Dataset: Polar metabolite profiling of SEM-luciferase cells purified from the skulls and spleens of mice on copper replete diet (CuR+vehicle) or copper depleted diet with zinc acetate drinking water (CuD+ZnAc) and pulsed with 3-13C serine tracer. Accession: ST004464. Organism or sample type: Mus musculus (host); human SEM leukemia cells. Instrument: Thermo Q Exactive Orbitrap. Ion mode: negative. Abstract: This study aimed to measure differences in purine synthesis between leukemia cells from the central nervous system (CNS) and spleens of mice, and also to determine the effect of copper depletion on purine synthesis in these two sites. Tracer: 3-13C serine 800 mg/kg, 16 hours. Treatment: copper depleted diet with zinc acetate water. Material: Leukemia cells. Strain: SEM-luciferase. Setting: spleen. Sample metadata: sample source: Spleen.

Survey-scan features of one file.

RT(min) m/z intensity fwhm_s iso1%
16.42 322.981 6.7e4 13 -
16.42 216.016 6.6e4 13 -
16.44 105.020 1.1e6 21 -
16.44 132.868 2.3e5 106 -
16.44 186.114 6.8e4 51 -
16.44 184.026 6.8e4 18 -
16.46 299.881 8.7e4 52 -
16.46 154.003 7.7e4 21 -
16.48 286.913 8.3e4 35 -
16.50 111.009 1.5e6 11 -
16.50 80.965 1.4e6 21 -
16.52 208.935 1.7e5 95 -
16.52 320.897 8.3e4 64 -
16.52 276.932 7.0e4 30 -
16.54 313.932 2.4e5 85 -
16.54 328.926 1.9e5 99 -
16.56 197.997 1.3e5 17 -
16.58 106.997 2.6e6 9 -
16.58 206.164 6.4e4 60 -
16.60 112.988 5.2e5 18 -
16.62 125.900 1.8e5 22 -
16.62 125.007 7.4e4 54 -
16.62 255.103 7.3e4 46 -
16.64 154.004 8.1e4 12 -
16.66 136.863 8.1e4 65 -
16.68 94.984 8.1e4 17 -
16.70 118.999 7.4e4 28 -
16.70 173.119 6.6e4 41 -
16.72 298.914 8.7e4 39 -
16.74 334.999 6.8e4 13 -
16.74 176.036 6.5e4 27 -
16.76 117.020 1.3e6 17 -
16.76 197.980 1.2e5 8 -
16.76 425.972 1.2e5 21 -
16.78 112.988 5.1e5 6 -
16.78 228.994 1.7e5 39 -
16.78 401.961 7.8e4 19 -
16.78 220.937 7.0e4 41 -
16.80 127.077 6.7e4 13 -
16.80 193.992 6.6e4 52 -
16.82 111.009 1.6e6 45 -
16.82 80.965 1.4e6 18 -
16.82 89.025 1.2e6 43 -
16.86 123.999 1.5e6 25 -
16.86 197.996 1.2e5 18 -
16.88 112.988 4.7e5 6 -
16.88 95.014 6.6e4 37 -
16.92 125.900 2.2e5 20 -
16.92 165.031 6.9e4 89 -
16.96 112.988 5.0e5 32 -
16.96 106.041 8.3e4 11 -
16.98 94.984 7.2e4 5 -
17.00 96.960 6.5e5 26 -
17.00 155.000 5.8e5 14 -
17.02 125.900 2.3e5 9 -
17.02 154.004 7.5e4 11 -
17.07 106.996 2.6e6 8 -
17.09 117.020 1.2e6 28 -
17.09 102.020 6.7e4 22 -
17.13 105.020 1.1e6 25 -
17.13 166.999 7.0e4 18 -
17.17 125.900 2.2e5 18 -
17.17 216.052 6.4e4 8 -
17.19 127.004 1.1e6 7 -
17.19 197.997 1.1e5 14 -
17.21 254.955 6.5e4 32 -
17.25 100.986 1.1e6 9 -
17.25 268.977 9.1e4 25 -
17.25 106.041 7.8e4 17 -
17.27 80.965 1.3e6 17 -
17.31 197.979 1.2e5 8 -
17.33 89.025 1.1e6 5 -
17.41 80.965 1.3e6 7 -
17.41 117.020 1.2e6 8 -
17.45 100.986 1.5e6 12 -
